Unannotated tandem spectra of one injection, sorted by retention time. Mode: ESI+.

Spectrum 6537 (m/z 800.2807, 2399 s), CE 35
mz	231.0457	248.9329	253.0032	271.0321	283.2966	287.1515	301.3388	319.1351	320.0867	337.2231	338.9686	356.9419	357.9501	374.1407	375.0211	376.2012	392.3963	393.0306	394.2144	405.0759	410.7804	411.7175	422.9812	440.9340	458.4502	459.1721	460.2100	529.3899	536.9543	567.3011	572.5286	653.8668	674.4180	710.7564	766.4434	783.4678
INTENSITY	24.8	26.9	6.0	6.7	3.0	3.8	5.3	22.2	4.1	3.7	3.5	15.1	2.9	5.3	38.5	3.0	15.8	100.0	4.5	14.2	83.0	2.9	13.6	27.6	14.9	18.9	6.7	2.7	6.2	2.8	4.4	3.7	5.0	3.8	4.8	4.1

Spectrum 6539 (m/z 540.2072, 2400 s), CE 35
mz	200.9395	218.9860	222.1016	291.1443	323.1166	335.0358	337.2221	340.0900	342.9298	355.1855	361.0870	364.4117	366.1701	372.8421	378.3187	390.9194	403.1508	411.4465	419.1193	422.5201	433.0405	447.2448	453.0447	460.4585	465.3951	477.6933	480.7048	481.5838	487.3320	495.3438	496.2648	504.2606	504.9665	522.2293	523.3632	531.0833
INTENSITY	6.3	4.3	3.0	3.3	3.5	5.2	3.2	3.7	11.7	39.8	3.1	3.2	3.1	99.2	24.5	13.1	6.4	8.8	4.6	4.7	6.5	3.1	5.2	4.5	3.3	3.2	7.0	12.9	4.9	6.6	9.9	17.4	30.4	100.0	11.4	28.8

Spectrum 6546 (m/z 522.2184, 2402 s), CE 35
mz	152.9225	162.9328	165.1907	181.0565	191.1161	205.0951	209.0826	211.1357	271.0643	289.1263	303.2007	307.0601	324.9488	338.2600	343.1959	344.1550	345.1814	346.3557	350.9525	360.3682	372.8046	382.1922	383.2350	393.1444	407.2830	447.2426	450.9756	457.4382	462.7861	475.6982	486.1755	491.7267	499.2292	503.2970	504.4404	505.3053
INTENSITY	2.9	3.9	1.2	100.0	1.4	1.0	1.7	1.1	1.9	3.3	1.8	4.5	33.2	1.3	10.5	1.0	3.5	1.6	1.1	7.7	2.1	1.5	2.1	1.4	1.8	1.8	1.1	1.3	1.7	2.7	1.7	1.0	1.1	8.9	8.3	1.2

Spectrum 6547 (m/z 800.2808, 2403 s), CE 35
mz	231.0144	248.8595	254.0966	271.0711	301.1894	319.2245	320.2500	323.1122	339.1193	356.8914	374.8778	376.0900	392.2681	392.9626	393.9613	405.1630	410.8063	411.9577	423.0219	423.8839	441.0709	442.1658	459.0635	460.1454	554.1600	555.0236	636.9255	644.5383	673.9738	757.2334	771.8975	778.9471	783.1996	784.2700	788.6969	792.9493
INTENSITY	24.9	14.1	2.9	4.4	5.4	29.2	6.1	2.9	3.4	10.5	53.7	5.7	4.8	100.0	13.1	8.4	73.6	10.2	17.7	2.9	17.7	5.1	35.5	4.8	2.9	6.4	3.1	3.5	9.0	3.0	3.3	8.0	3.2	2.9	3.8	4.3

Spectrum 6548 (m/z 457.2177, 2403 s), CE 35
mz	130.0037	249.1033	250.1672	411.2302	412.2802	426.3147	427.2742
INTENSITY	3.1	100.0	27.9	7.7	4.4	6.3	2.8

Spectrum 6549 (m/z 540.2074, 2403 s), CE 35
mz	231.0911	257.1876	284.8316	330.3115	343.1008	355.1264	356.8539	359.0174	360.1162	370.1688	372.8509	373.4590	378.2714	389.8237	393.3779	403.3834	411.3773	419.0776	429.7589	437.6803	464.5175	467.1771	474.1722	479.7864	481.3430	483.0876	495.1964	497.3776	504.4294	505.1297	509.5600	513.3054	515.4622	522.0855	523.1457	531.4896
INTENSITY	3.3	6.4	3.3	4.8	18.8	31.9	6.3	3.6	6.9	4.5	100.0	11.5	8.4	3.7	8.9	7.5	9.8	7.7	5.4	4.5	5.4	5.2	4.0	6.3	4.1	7.4	4.7	3.4	24.1	18.3	7.9	8.6	3.3	84.3	3.5	7.5

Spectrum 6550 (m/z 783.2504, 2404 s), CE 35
mz	287.0966	311.1257	329.0131	353.2093	395.1719	449.0495	499.2314	517.3112	535.2466	559.2139	567.3287	577.1323	601.1290	643.4818	729.0677	733.4940	738.3161	747.2352	764.4999	765.1153	767.4343
INTENSITY	28.5	1.2	6.0	2.2	1.2	1.7	1.6	7.9	100.0	2.0	1.0	5.4	1.1	1.5	1.9	1.0	2.7	3.5	1.8	5.2	1.2

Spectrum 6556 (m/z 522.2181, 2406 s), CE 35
mz	152.8744	163.0380	181.0472	203.2235	208.9935	212.9504	237.2147	241.2899	246.9382	270.9949	288.7435	294.2834	299.1362	307.0359	317.8678	324.3877	325.0620	330.1855	340.3970	342.4162	343.0944	345.2830	346.0657	360.0837	367.2986	373.2275	375.3044	447.1729	468.5594	475.5139	485.8907	486.5626	503.3163	504.3704	513.4261	515.8512
INTENSITY	5.6	6.0	100.0	1.9	1.8	1.7	1.9	2.3	1.7	2.0	2.0	2.4	2.0	6.5	2.0	3.1	18.2	1.8	1.9	10.6	25.9	5.0	2.4	4.4	1.8	1.4	3.2	1.7	1.9	2.3	1.6	1.5	5.4	15.8	2.1	1.6

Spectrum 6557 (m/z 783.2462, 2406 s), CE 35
mz	287.1031	329.2176	353.1670	449.1416	499.0801	517.2253	535.1965	559.1735	577.0962	679.0323	747.1465	764.9824
INTENSITY	30.2	6.1	1.5	1.8	1.7	6.8	100.0	2.2	4.8	1.1	1.6	7.4

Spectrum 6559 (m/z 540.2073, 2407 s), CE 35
mz	184.2167	212.8480	219.0330	253.0489	283.1518	315.3304	329.1477	342.9652	355.2254	356.7047	357.4161	358.3701	373.1476	378.3333	390.2896	392.9144	419.0582	432.7507	436.3332	438.1642	450.5181	452.4416	474.3296	478.9695	491.1898	496.6533	504.5408	505.2853	509.3078	510.3459	512.2421	521.5270	522.2374	522.9725	523.9770	531.1443
INTENSITY	2.7	3.9	5.7	5.1	2.7	2.6	7.7	10.7	37.0	6.8	2.7	5.3	100.0	7.6	3.4	3.8	5.6	2.4	6.8	2.5	3.0	3.0	2.3	3.0	5.4	6.1	34.5	3.5	2.6	3.6	3.0	22.2	39.1	4.8	2.4	9.2

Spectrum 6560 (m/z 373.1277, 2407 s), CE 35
mz	119.9903	179.0738	188.1022	201.2296	203.1667	207.2205	216.2561	217.0674	219.1536	225.1197	230.7694	235.1196	242.2226	256.8121	260.2142	283.1469	299.3450	300.3481	302.3043	308.1908	308.9196	310.2427	311.1543	313.2302	322.7580	325.1979	326.6857	327.3322	329.2106	337.1938	343.1169	345.3232	354.4188	355.2664	356.2480	371.0223
INTENSITY	1.9	2.2	1.4	3.7	1.7	1.7	1.8	1.5	7.8	1.2	1.9	1.2	3.4	1.3	2.1	10.1	7.1	6.9	2.4	1.2	2.0	2.4	5.6	13.9	3.6	11.3	3.2	3.7	1.9	14.3	64.4	12.6	16.4	100.0	2.4	2.8

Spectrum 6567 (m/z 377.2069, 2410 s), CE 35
mz	177.0607	201.1364	227.1968	234.1183	303.2070
INTENSITY	2.0	1.0	1.2	100.0	62.0

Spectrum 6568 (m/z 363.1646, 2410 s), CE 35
mz	155.0935	164.8325	183.0712	200.9653	317.2805	327.2505	345.1167	346.0221
INTENSITY	1.1	1.0	8.1	5.7	1.3	3.7	100.0	1.1

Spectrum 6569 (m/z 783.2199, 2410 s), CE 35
mz	287.1715	311.1862	329.0438	449.2469	517.2105	535.1775	559.2095	577.1608	747.2834	764.6688	765.3695
INTENSITY	36.1	1.8	4.5	1.8	7.4	100.0	2.8	5.3	2.3	1.7	4.7

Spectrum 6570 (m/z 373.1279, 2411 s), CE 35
mz	129.1158	175.1579	201.0579	204.9825	212.1262	218.0445	219.0983	242.1634	252.1317	269.1599	272.0945	277.1199	279.0532	292.2884	298.1126	299.3357	300.3323	311.2404	312.3462	313.2849	314.3582	318.0196	323.3331	325.2536	326.1049	327.2866	329.2142	331.1942	335.9982	337.3103	342.9561	344.3344	349.7944	355.2448	358.2345	364.3905
INTENSITY	1.9	3.0	3.0	2.1	3.5	1.9	11.0	10.6	3.0	1.9	2.0	2.5	2.8	2.1	2.8	5.1	13.7	15.1	5.2	9.8	3.0	4.7	4.8	8.9	1.8	5.0	7.2	3.1	9.6	10.0	56.6	3.4	2.5	100.0	5.4	2.5

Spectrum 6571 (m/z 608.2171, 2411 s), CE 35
mz	212.9713	223.1568	230.9451	248.9041	265.0377	271.2725	289.1249	307.0668	331.2696	343.1640	344.2689	357.1237	367.2339	374.9955	392.3497	393.1158	401.4415	410.9014	428.2604	428.9830	431.1319	439.3879	474.4510	475.4224	492.4014	499.1956	554.5557	561.1281	563.3873	572.4247	573.1616	588.0011	589.2990	590.6370	591.5851	598.8831
INTENSITY	5.6	8.7	18.4	13.0	2.3	4.5	3.6	4.3	2.7	2.9	3.9	4.8	2.0	29.2	17.7	53.8	2.4	100.0	6.8	19.2	2.7	2.7	2.1	3.6	4.3	2.8	4.6	5.3	3.6	3.7	2.3	2.2	12.4	34.4	2.1	1.9

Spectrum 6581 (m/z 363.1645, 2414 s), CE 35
mz	155.1289	183.0677	201.0159	327.2027	345.1270
INTENSITY	1.3	10.9	5.1	2.8	100.0

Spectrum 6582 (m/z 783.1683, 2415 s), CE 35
mz	287.1430	329.2173	395.1986	449.1351	499.1315	517.2088	535.2150	559.2601	577.2001	625.2670	747.1105	764.5672	765.2591
INTENSITY	35.9	5.2	1.6	1.4	1.3	10.3	100.0	4.4	4.9	1.1	2.1	1.1	4.3

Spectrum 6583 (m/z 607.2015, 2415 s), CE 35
mz	210.9108	212.9522	230.9754	248.9379	344.2214	356.9958	374.1970	375.1794	392.2465	393.1325	408.8563	410.7989	411.9338	415.0114	426.4843	431.3636	432.2990	473.2999	474.3020	475.4016	483.1357	491.3316	492.3054	493.1664	526.3047	553.1835	559.3423	562.4559	563.3495	566.8991	570.3680	571.4694	588.4846	589.3465	590.2590	597.3659
INTENSITY	6.1	9.8	9.1	14.5	23.3	7.4	16.2	26.9	77.3	30.8	33.4	68.0	11.0	5.9	13.5	17.5	5.4	50.1	23.6	8.5	6.1	58.1	27.5	11.8	5.8	5.3	12.1	30.6	19.1	6.4	13.8	8.7	96.5	100.0	14.8	5.7

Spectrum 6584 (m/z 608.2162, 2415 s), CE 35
mz	203.1842	223.2344	230.9725	249.0543	265.1814	301.1696	342.8918	357.2267	375.2329	391.1290	392.1980	393.1094	394.1236	397.0480	410.1335	410.9464	412.2052	429.0061	431.2925	445.3162	446.2674	474.4430	475.4796	479.3851	488.3842	492.4528	526.3441	533.3124	563.4184	571.3072	572.4236	573.2410	582.9874	589.4248	590.4897	591.3145
INTENSITY	5.7	10.0	31.7	11.5	4.9	4.4	6.3	4.1	27.8	3.5	5.6	60.1	4.6	9.1	9.6	100.0	6.5	37.0	10.3	6.4	7.0	7.0	4.5	5.7	7.1	7.6	5.3	3.8	7.1	8.6	5.4	4.0	3.6	33.9	47.8	16.5

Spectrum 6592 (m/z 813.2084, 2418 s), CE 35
mz	271.0892	433.1543	475.2830	519.2596	565.3140	595.2757	637.3007	651.2255	663.2825	681.1922	727.1957	769.2862	795.3967
INTENSITY	77.8	88.1	1.4	13.7	2.6	12.1	8.2	5.1	3.3	100.0	10.9	2.4	2.4

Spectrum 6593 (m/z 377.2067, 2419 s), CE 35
mz	176.9837	234.0956	303.2126
INTENSITY	2.4	100.0	59.9

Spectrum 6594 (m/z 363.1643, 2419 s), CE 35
mz	155.1429	165.0964	182.8900	200.8880	234.1936	308.9771	327.1595	345.1086	345.9081
INTENSITY	1.0	1.4	10.9	5.8	1.2	1.0	3.7	100.0	1.1

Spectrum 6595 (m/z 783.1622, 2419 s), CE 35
mz	287.1862	329.1902	353.0762	395.1321	449.1701	499.1576	517.2157	535.1267	559.2456	577.2112	624.9777	747.3094	765.0662
INTENSITY	44.4	6.2	1.7	1.5	3.4	3.2	8.9	100.0	5.3	5.5	2.3	2.2	8.4

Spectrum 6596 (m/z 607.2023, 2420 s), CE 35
mz	231.0922	248.9139	269.1115	356.9185	373.1658	374.3373	374.9971	391.0964	392.2351	393.0285	394.0262	408.9269	410.1218	410.8937	411.9160	426.7054	427.4660	431.2416	444.1878	445.1876	473.3116	474.3795	475.3067	491.3481	492.5342	493.2842	552.9860	560.7695	562.4589	563.4516	570.6916	571.4641	572.2370	588.2646	589.2216	590.3250
INTENSITY	28.8	14.8	4.2	6.5	7.0	13.4	18.2	16.6	66.2	54.6	9.9	38.3	25.4	84.9	15.7	18.2	3.8	4.7	4.7	7.9	33.1	16.9	4.7	38.0	6.4	6.8	4.3	4.1	17.7	10.3	8.0	8.0	3.8	43.6	100.0	15.3

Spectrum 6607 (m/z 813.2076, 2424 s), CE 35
mz	271.0599	433.1688	475.1963	501.2239	519.2740	565.3983	595.2153	637.2440	651.1730	663.2556	681.2536	727.1675	769.3121	795.2245
INTENSITY	71.3	93.2	2.5	1.2	12.0	3.6	11.7	7.8	9.4	1.8	100.0	11.5	2.7	3.1

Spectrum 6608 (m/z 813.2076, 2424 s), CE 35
mz	271.1071	272.1215	433.2090	434.2271	475.3314	501.3336	519.2054	520.2774	565.2498	566.2995	595.1496	596.2559	637.1695	638.2168	651.2393	652.2659	663.2753	681.2269	682.3090	727.1727	728.3431	769.2197	795.2325
INTENSITY	73.7	5.9	89.4	11.5	2.0	1.1	9.5	1.3	4.6	1.0	11.0	1.3	7.2	1.1	8.5	1.2	3.0	100.0	20.0	12.7	2.0	3.1	2.8

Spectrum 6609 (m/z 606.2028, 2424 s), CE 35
mz	203.0394	205.0603	212.9862	230.9905	248.8591	253.0331	355.1296	356.8085	358.1511	373.1199	374.3814	375.0981	391.2143	392.7281	393.9592	408.8616	410.1229	410.9777	412.0647	426.8852	428.1394	431.3500	473.3765	474.3281	491.4286	492.3849	493.3456	536.7986	559.1536	562.4975	570.2128	571.0330	588.3479	589.2747	590.1968	597.7777
INTENSITY	3.4	3.3	6.5	25.7	14.6	3.3	3.5	4.8	2.8	7.5	16.7	17.4	10.9	100.0	9.0	48.7	28.0	95.4	15.1	21.9	2.5	2.9	15.4	6.0	30.9	8.2	4.0	3.0	3.6	10.3	4.1	2.9	42.7	49.6	7.4	2.9

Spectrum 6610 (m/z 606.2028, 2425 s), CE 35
mz	203.0246	231.0116	241.1112	249.0613	253.2343	314.1119	339.1057	347.3175	355.1301	357.0807	360.4318	373.1068	374.7957	391.1177	392.2393	392.8752	409.0106	410.1266	410.9454	426.2710	426.9057	442.9733	473.2739	491.3418	493.5994	517.0988	559.7075	561.8126	562.4853	569.2853	570.6148	571.5839	587.3614	588.5141	589.4750	597.4217
INTENSITY	4.8	46.4	2.9	19.4	3.2	4.8	6.7	3.6	4.0	11.8	3.7	3.4	36.8	20.8	20.9	75.0	46.1	7.9	100.0	3.6	26.4	3.9	12.6	25.4	4.5	6.0	3.0	4.9	11.3	3.8	4.7	3.3	16.7	53.8	17.5	4.5

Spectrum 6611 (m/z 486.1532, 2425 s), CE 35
mz	145.0079	176.9881	179.0438	211.0412	254.1514	339.3502	339.9702	357.1044	411.1472	422.0440	467.3023	468.2212	469.1859
INTENSITY	3.8	2.3	1.2	23.9	6.4	1.8	6.5	100.0	13.3	1.7	3.6	5.0	1.2

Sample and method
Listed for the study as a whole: Petroselinum crispum, blank sample
Acquired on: LTQ-FT (Thermo Fisher Scientific)
Run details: treatment: cultivation shelf grown; organism: Petroselinum crispum; tissue: root
Study: LC-MS analysis of parsley
